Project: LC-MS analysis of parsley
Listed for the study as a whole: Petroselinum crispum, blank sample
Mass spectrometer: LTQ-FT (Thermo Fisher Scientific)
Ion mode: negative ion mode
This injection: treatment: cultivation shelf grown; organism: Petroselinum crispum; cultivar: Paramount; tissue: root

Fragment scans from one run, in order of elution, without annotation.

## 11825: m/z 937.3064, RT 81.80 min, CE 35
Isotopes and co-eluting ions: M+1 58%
636.1702;2|661.1901;3|662.2440;11|663.3171;3|799.4871;18|800.4509;90|801.3430;100|819.2282;3|895.1955;2

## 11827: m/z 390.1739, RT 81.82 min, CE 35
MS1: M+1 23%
300.2193;100|328.3518;2|371.2362;2|372.3656;4

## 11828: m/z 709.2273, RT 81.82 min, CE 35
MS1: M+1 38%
340.1724;3|413.3147;2|471.3245;31|472.2657;91|473.3401;100|515.2563;14|516.3092;58|517.2291;75|526.5278;2|542.4902;4|544.0616;6|582.6306;3|612.1098;8|625.0396;5|627.5187;4|647.2001;3|659.4487;2|665.1502;8|666.6819;9|682.2834;2|692.5219;5|696.3068;7

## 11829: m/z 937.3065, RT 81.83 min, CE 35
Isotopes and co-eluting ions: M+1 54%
662.4138;14|663.3743;10|799.3644;14|800.3524;55|801.4411;100

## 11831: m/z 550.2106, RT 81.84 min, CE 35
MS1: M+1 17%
219.8435;8|255.1629;3|306.1899;3|344.3495;2|356.2501;4|374.1516;5|388.2253;100|422.4462;4|432.2903;3|454.2355;15|474.0711;4|504.3940;3|506.0775;44|512.2208;3|514.3489;3|531.9472;5

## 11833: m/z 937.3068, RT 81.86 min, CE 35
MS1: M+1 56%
609.7769;2|626.3443;2|661.5665;9|662.3486;5|663.3121;11|775.2381;2|799.2820;8|800.3449;50|801.3683;100|819.2456;3

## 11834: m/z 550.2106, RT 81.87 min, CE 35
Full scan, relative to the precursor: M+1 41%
201.9471;3|219.9075;14|356.0012;4|374.1006;17|388.2451;100|398.1957;2|432.2829;6|433.9414;2|454.2424;9|474.0933;10|504.4603;2|506.2133;29|507.0385;3|514.3511;6|532.2775;5|533.0167;5

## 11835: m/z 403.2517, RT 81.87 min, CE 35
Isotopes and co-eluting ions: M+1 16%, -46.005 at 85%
199.1052;2|257.9995;4|273.2364;25|314.2864;3|315.3666;4|316.8385;3|339.3289;80|343.4223;5|349.2906;4|357.2148;100|359.2574;39|367.1514;5|371.2137;5|373.2551;5|374.4045;7|384.9909;44

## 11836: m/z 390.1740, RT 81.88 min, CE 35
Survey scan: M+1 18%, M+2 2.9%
283.3544;2|300.2335;41|301.2664;100|329.3569;2|345.2747;14|372.2412;5|373.2577;7

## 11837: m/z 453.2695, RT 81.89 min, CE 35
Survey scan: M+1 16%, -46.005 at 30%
407.3657;100|435.1777;7

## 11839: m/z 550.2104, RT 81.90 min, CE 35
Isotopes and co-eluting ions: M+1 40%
219.8657;6|316.2820;2|356.2319;5|374.0819;8|388.0995;100|454.2624;8|474.0293;4|506.1761;27|514.2775;2|531.4426;3

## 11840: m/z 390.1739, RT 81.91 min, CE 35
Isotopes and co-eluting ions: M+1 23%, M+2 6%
300.2554;44|301.3220;100|345.2090;8|373.3998;6

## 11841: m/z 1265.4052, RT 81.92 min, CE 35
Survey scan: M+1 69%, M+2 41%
770.5631;4|787.2585;4|789.4758;3|815.4174;4|879.4966;2|936.5544;4|937.9012;2|989.4070;11|1007.2904;3|1099.1785;5|1100.5757;6|1101.6064;9|1127.2109;100|1145.3440;16|1229.4431;2

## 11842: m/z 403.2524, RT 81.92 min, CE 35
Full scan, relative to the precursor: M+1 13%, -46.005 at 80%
149.1630;3|163.0459;4|167.9433;3|179.1531;2|247.2216;3|256.1332;4|257.2151;4|272.2932;10|273.1269;17|275.9056;3|291.2705;3|301.0049;4|314.1791;6|319.0580;4|319.9377;2|332.8195;2|339.3847;70|357.1288;100|359.2587;45|360.2045;4|365.3518;10|380.6867;2|384.4503;10|385.2811;69|387.4268;9|388.1136;4

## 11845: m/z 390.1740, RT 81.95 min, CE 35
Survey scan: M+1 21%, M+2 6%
300.2435;55|301.2707;100|329.3013;3|345.2244;5|372.9200;4

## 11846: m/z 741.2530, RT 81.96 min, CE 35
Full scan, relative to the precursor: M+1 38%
241.1365;5|265.1660;13|277.2280;7|279.3513;13|294.2751;4|309.0825;5|326.3313;9|333.1139;4|340.2368;23|341.2329;12|353.1830;8|355.1297;11|382.3658;4|401.2379;5|410.0113;5|457.0162;11|459.3701;5|501.1841;100|505.4210;10|515.3285;4|533.3361;8|547.3223;10|565.3123;66|577.3492;5|581.9785;4|589.5502;5|649.5432;4|677.6079;4|679.4139;6|695.4694;6|697.2845;27|708.6675;12|709.3521;18|713.4012;5|718.8718;7|726.2222;5

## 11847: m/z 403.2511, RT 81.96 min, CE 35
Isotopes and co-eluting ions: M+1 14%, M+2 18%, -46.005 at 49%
149.0295;3|164.0823;3|250.8767;3|267.2317;3|272.1508;7|273.2505;13|279.0468;2|313.2281;5|331.1811;3|339.2914;66|341.3829;9|357.2581;100|358.0213;2|359.1758;26|360.1590;2|374.4061;4|375.7358;3|385.2423;39|387.3289;23|388.3052;2|399.3315;2

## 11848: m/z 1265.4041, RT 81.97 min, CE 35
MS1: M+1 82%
457.1363;3|771.0112;4|787.3062;7|815.4094;5|867.3656;2|894.9821;3|935.3342;4|951.2177;6|953.5143;4|962.7054;3|989.2975;9|1101.1757;6|1126.4009;8|1127.2900;100|1141.5334;2|1145.4362;16|1196.1832;4

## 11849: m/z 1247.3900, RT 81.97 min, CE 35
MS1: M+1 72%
501.0228;3|581.2402;3|623.4211;3|625.5219;5|649.1583;4|740.3127;2|751.7071;8|761.3395;3|771.1287;11|787.4233;7|797.2186;5|811.2504;3|815.4559;13|875.6791;2|891.1383;2|915.5543;4|935.2627;100|961.1558;4|962.4408;2|963.0546;3|963.7037;8|989.2159;19|1002.5453;2|1026.9589;7|1038.2533;3|1055.2892;22|1067.6084;2|1083.2667;42|1091.4229;5|1093.0544;2|1099.5111;11|1108.6036;5|1109.3809;24|1127.2655;85|1177.8947;11|1215.2837;5

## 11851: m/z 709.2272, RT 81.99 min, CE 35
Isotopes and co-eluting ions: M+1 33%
471.2911;100|514.6023;5|515.2043;72|518.4211;2|690.8480;3

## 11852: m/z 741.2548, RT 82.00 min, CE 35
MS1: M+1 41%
214.0509;6|217.2275;6|251.2396;5|269.2274;3|277.2800;14|278.1208;13|281.1774;6|297.2280;7|306.1340;4|309.0838;8|339.2892;6|340.6929;9|341.3598;12|353.1913;30|355.2474;13|368.3721;10|371.3922;3|385.1515;5|417.3498;7|471.4346;5|501.2776;100|505.4619;6|515.2895;22|533.2100;4|551.1627;5|555.5856;5|565.4391;64|598.3004;4|657.3770;7|690.5298;3|697.4531;27|709.2043;31|713.9683;10|719.0245;20|722.9108;19|723.6569;9

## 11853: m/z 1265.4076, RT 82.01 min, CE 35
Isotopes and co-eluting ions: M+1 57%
462.3049;3|512.9172;4|593.2616;7|626.4597;4|651.1275;3|676.8981;3|677.7039;3|771.3673;4|789.6685;2|797.3444;17|815.3685;13|856.5624;3|945.2908;2|953.2742;7|989.2963;7|1093.9719;2|1101.4846;5|1109.3463;7|1126.7891;37|1127.4875;100|1140.4485;7|1144.9879;8|1145.6143;10|1195.2429;3|1201.0537;2|1207.1016;3|1221.5762;2|1247.3257;2

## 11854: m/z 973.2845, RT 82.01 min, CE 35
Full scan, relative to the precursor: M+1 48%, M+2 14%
624.9844;10|697.5989;30|736.9631;30|783.4315;19|799.3914;18|800.5123;31|850.6494;10|926.7051;16|929.1529;100|944.1867;36|964.4390;56

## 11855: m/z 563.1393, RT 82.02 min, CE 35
269.1232;100|311.1504;4|337.3914;2|409.4682;2|431.2008;21|443.3984;5|508.3664;2|516.3816;4|545.1432;3

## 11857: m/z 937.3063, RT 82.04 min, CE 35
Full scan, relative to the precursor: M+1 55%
661.2826;9|799.2781;100

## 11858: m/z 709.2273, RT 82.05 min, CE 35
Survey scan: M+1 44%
456.3328;2|471.3237;100|480.5803;2|482.3283;4|514.5982;11|515.2259;73|621.6265;3|648.5092;3|649.5709;3|665.3426;10|677.5970;4

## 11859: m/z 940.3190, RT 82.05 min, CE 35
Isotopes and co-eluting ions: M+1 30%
541.0126;5|661.4279;2|662.3258;3|663.4674;2|664.2861;2|776.4329;2|800.2276;24|801.3302;79|802.3454;100|896.5807;4|921.5377;2

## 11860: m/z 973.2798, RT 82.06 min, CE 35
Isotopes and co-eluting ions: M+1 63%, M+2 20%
487.3971;19|544.8603;34|572.2438;26|585.4894;26|598.4058;11|650.3708;22|742.8596;28|772.6314;6|796.9221;13|848.9897;33|853.2348;23|893.8380;9|902.5612;10|913.4333;8|928.3685;60|929.2838;100|937.1974;99|940.8335;14|955.1273;12

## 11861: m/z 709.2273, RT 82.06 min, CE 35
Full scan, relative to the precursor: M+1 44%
204.1702;9|207.0118;8|269.7263;8|285.1834;4|311.3353;19|337.3245;7|340.4159;5|341.3257;7|355.2333;51|387.4258;8|471.4896;9|472.2346;11|473.4421;18|491.3247;12|503.1384;27|505.2260;7|515.1916;9|516.4492;9|517.4698;17|521.4041;46|535.3247;100|541.2389;4|548.5275;18|550.3910;4|575.6877;7|583.1914;5|586.3549;14|626.8824;6|649.0587;7|650.2502;8|654.6346;7|664.0512;6|666.3890;13|667.3862;29|672.5932;6|681.5456;10

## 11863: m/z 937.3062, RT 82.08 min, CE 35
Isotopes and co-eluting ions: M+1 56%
661.3036;5|799.2673;100

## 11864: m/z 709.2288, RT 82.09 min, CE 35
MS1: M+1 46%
251.0887;4|306.1502;2|471.3126;100|512.5565;2|514.6532;19|515.2686;75|518.9569;3|551.5426;3|604.2640;3|628.5666;3|629.5732;3|635.3336;4|640.1459;3|650.0484;4|654.6534;2|663.1862;12|664.0024;4|665.3527;7|673.5667;3|690.3977;4|691.5681;10

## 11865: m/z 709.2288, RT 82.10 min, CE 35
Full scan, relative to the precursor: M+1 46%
204.0692;6|237.1160;7|256.0662;4|257.1109;7|297.3350;4|310.1299;8|311.3525;14|322.2698;5|341.3566;22|355.2371;51|393.1401;16|404.9506;6|428.0945;5|459.5295;8|462.2866;4|466.4222;4|471.3246;16|473.3518;10|477.4412;6|503.2285;48|514.9194;7|515.9251;11|517.1726;13|521.2642;39|535.2167;100|545.3553;19|549.5231;5|591.5355;4|594.7592;10|618.9426;7|627.4377;6|665.3326;15|667.2567;38|683.1996;8|692.3870;6|696.3182;8

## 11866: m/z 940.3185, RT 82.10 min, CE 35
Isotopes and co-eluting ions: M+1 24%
609.3171;2|663.4017;3|747.5003;2|800.3583;20|801.3693;53|802.4518;100

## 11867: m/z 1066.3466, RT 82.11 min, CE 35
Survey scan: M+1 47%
599.3521;30|758.4210;14|867.7196;14|900.4886;41|906.1035;100|948.6691;7|976.4702;10|1030.3049;9|1038.5532;16|1043.9778;48|1048.8127;27

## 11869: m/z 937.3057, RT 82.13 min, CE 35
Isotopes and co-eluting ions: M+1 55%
661.3732;3|799.3049;100

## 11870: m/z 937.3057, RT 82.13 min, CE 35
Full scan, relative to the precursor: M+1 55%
661.3660;2|799.3644;100|800.2897;28

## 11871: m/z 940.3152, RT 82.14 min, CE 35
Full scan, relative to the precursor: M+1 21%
663.2870;3|664.2177;3|790.9049;2|800.3518;25|801.4141;90|802.4285;100|921.5519;2|922.4103;3

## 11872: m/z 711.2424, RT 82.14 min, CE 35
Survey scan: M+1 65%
204.1429;6|217.2496;4|257.2357;3|271.1499;4|281.1909;5|296.0486;3|311.2234;8|340.1179;12|341.1993;27|352.0474;4|355.1100;35|357.4318;5|471.0844;6|472.3210;7|473.2792;5|491.3958;7|503.3854;29|515.3008;5|516.3749;13|517.3640;17|521.3914;20|531.0632;7|535.2105;100|569.6343;5|613.9799;4|625.3603;6|627.5139;7|645.3630;4|648.8724;3|651.4882;7|654.8641;7|665.0947;9|666.7906;5|667.5930;24|678.7987;3|682.3543;4

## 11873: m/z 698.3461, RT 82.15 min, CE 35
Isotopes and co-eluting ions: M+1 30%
210.0542;5|212.9212;6|254.1887;79|261.1766;2|272.1772;80|384.1052;9|402.3549;2|412.3540;4|422.4222;4|425.3779;19|432.2422;15|440.5133;6|445.5073;2|446.3253;3|483.5104;4|504.2274;2|516.7949;4|526.9971;3|539.5676;4|568.3150;13|569.4979;41|578.9062;4|599.3334;3|611.5033;4|620.7098;8|626.2315;4|639.2538;6|651.7180;4|654.2776;2|654.9129;5|661.8187;5|662.5573;6|675.4336;6|678.4501;7|680.1844;100|692.6699;4

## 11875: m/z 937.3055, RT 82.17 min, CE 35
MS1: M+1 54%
661.3264;2|799.2817;100|800.2853;8
